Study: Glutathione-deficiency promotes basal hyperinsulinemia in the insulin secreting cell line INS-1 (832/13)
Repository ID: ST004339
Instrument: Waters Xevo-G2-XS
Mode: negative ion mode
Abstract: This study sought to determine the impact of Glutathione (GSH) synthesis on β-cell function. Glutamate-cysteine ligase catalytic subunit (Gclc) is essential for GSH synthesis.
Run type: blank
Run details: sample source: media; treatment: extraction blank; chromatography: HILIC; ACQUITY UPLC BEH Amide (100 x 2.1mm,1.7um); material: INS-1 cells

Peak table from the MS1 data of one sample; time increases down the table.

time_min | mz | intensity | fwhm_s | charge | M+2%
4.37 | 1068.705 | 6.8e3 | 4 | - | -
4.37 | 720.811 | 6.0e3 | 3 | - | -
4.37 | 690.808 | 5.6e3 | 4 | - | -
4.37 | 606.857 | 4.6e3 | 5 | - | -
4.37 | 1074.749 | 4.4e3 | 3 | 1 | 92
4.37 | 1160.716 | 4.2e3 | 3 | - | -
4.37 | 1016.729 | 4.0e3 | 3 | - | -
4.37 | 1174.738 | 3.7e3 | 3 | - | -
4.37 | 964.763 | 3.3e3 | 4 | - | -
4.37 | 1000.731 | 3.2e3 | 3 | - | -
4.37 | 676.792 | 3.2e3 | 5 | - | -
4.37 | 1098.698 | 3.1e3 | 3 | - | -
4.38 | 788.788 | 7.8e3 | 4 | - | -
4.38 | 885.772 | 7.4e3 | 3 | - | -
4.38 | 494.956 | 6.6e3 | 5 | - | -
4.38 | 687.820 | 5.1e3 | 4 | - | -
4.38 | 524.861 | 4.6e3 | 4 | - | -
4.38 | 132.945 | 3.3e3 | 5 | - | -
4.38 | 833.885 | 7.1e3 | 3 | - | -
4.38 | 819.869 | 5.0e3 | 3 | - | -
4.38 | 835.884 | 3.9e3 | 3 | - | -
4.38 | 1071.772 | 3.2e3 | 2 | - | -
4.38 | 931.867 | 2.9e3 | 2 | - | -
4.39 | 637.929 | 2.4e4 | 2 | 1 | 39
4.39 | 735.906 | 1.9e4 | 3 | 1 | 49
4.39 | 623.913 | 1.3e4 | 3 | - | -
4.39 | 721.890 | 1.1e4 | 3 | - | -
4.39 | 540.953 | 7.0e3 | 3 | - | -
4.39 | 723.885 | 5.2e3 | 2 | - | -
4.39 | 625.910 | 5.1e3 | 3 | - | -
4.39 | 973.797 | 4.3e3 | 3 | - | -
4.39 | 1069.770 | 3.5e3 | 2 | - | -
4.40 | 525.935 | 2.6e4 | 3 | 1 | 36
4.40 | 343.998 | 2.3e4 | 3 | 1 | 24
4.40 | 299.001 | 5.9e3 | 6 | - | -
4.40 | 971.802 | 5.2e3 | 3 | - | -
4.40 | 775.842 | 3.8e3 | 3 | - | -
4.40 | 873.822 | 3.6e3 | 2 | - | -
4.40 | 959.778 | 3.6e3 | 3 | - | -
4.40 | 1055.765 | 3.2e3 | 3 | - | -
4.40 | 875.819 | 3.2e3 | 2 | - | -
4.40 | 1057.756 | 3.1e3 | 3 | - | -
4.40 | 777.839 | 2.9e3 | 2 | - | -
4.40 | 427.958 | 2.9e4 | 3 | 1 | 27
4.40 | 511.921 | 5.7e3 | 3 | - | -
4.40 | 413.942 | 5.3e3 | 3 | - | -
4.40 | 957.784 | 5.2e3 | 3 | - | -
4.40 | 707.878 | 3.6e3 | 3 | - | -
4.40 | 761.827 | 3.0e3 | 3 | - | -
4.40 | 943.770 | 2.9e3 | 2 | - | -
4.40 | 777.846 | 2.9e3 | 2 | - | -
4.41 | 531.004 | 1.4e4 | 2 | 1 | 30
4.41 | 628.979 | 9.4e3 | 2 | 1 | -
4.41 | 141.016 | 7.8e3 | 17 | - | -
4.41 | 329.983 | 7.4e3 | 3 | - | -
4.41 | 513.048 | 7.0e3 | 3 | - | -
4.41 | 611.022 | 4.8e3 | 3 | - | -
4.41 | 349.050 | 3.4e3 | 4 | - | -
4.41 | 726.958 | 3.4e3 | 2 | - | -
4.41 | 609.897 | 3.3e3 | 3 | - | -
4.41 | 859.804 | 3.2e3 | 3 | - | -
4.41 | 516.989 | 7.6e3 | 2 | 1 | 36
4.41 | 614.967 | 5.3e3 | 2 | 1 | 46
4.41 | 499.033 | 4.4e3 | 3 | - | -
4.41 | 153.059 | 4.0e3 | 4 | - | -
4.41 | 433.026 | 3.7e3 | 2 | - | -
4.41 | 597.007 | 3.1e3 | 3 | - | -
4.42 | 234.001 | 9.4e3 | 3 | - | -
4.42 | 340.067 | 9.2e3 | 3 | - | -
4.42 | 335.384 | 5.8e3 | 2 | - | -
4.42 | 620.035 | 5.4e3 | 2 | - | -
4.42 | 602.077 | 5.0e3 | 2 | - | -
4.42 | 606.017 | 3.3e3 | 2 | - | -
4.42 | 299.138 | 1.9e4 | 2 | 1 | -
4.42 | 405.110 | 7.7e3 | 3 | 1 | 18
4.42 | 290.055 | 4.1e3 | 4 | 1 | 22
4.43 | 319.081 | 3.5e4 | 3 | 1 | 8
4.43 | 301.122 | 1.1e4 | 3 | - | -
4.43 | 216.031 | 9.1e3 | 3 | - | -
4.43 | 251.071 | 2.1e4 | 6 | - | -
4.43 | 216.034 | 1.0e4 | 3 | - | -
4.43 | 351.078 | 7.1e3 | 3 | 1 | 15
4.43 | 438.077 | 3.8e3 | 3 | - | -
4.44 | 357.110 | 3.5e3 | 6 | 1 | -
4.44 | 355.118 | 1.3e4 | 3 | 1 | -
4.44 | 134.046 | 4.7e3 | 10 | - | -
4.45 | 168.033 | 8.8e3 | 3 | - | -
4.46 | 181.024 | 3.7e3 | 6 | - | -
4.46 | 248.993 | 2.2e4 | 4 | - | -
4.46 | 221.976 | 7.5e3 | 4 | - | -
4.46 | 255.232 | 6.6e3 | 14 | 1 | -
4.46 | 223.972 | 3.2e3 | 4 | - | -
4.47 | 190.037 | 1.3e4 | 9 | - | -
4.47 | 202.027 | 6.8e3 | 16 | - | -
4.48 | 217.004 | 1.1e4 | 6 | - | -
4.48 | 283.263 | 3.5e3 | 10 | - | -
4.48 | 203.023 | 5.8e3 | 17 | - | -
4.49 | 242.044 | 4.0e3 | 4 | 1 | -
4.50 | 214.072 | 1.6e4 | 12 | - | -
4.50 | 281.110 | 4.4e3 | 3 | - | -
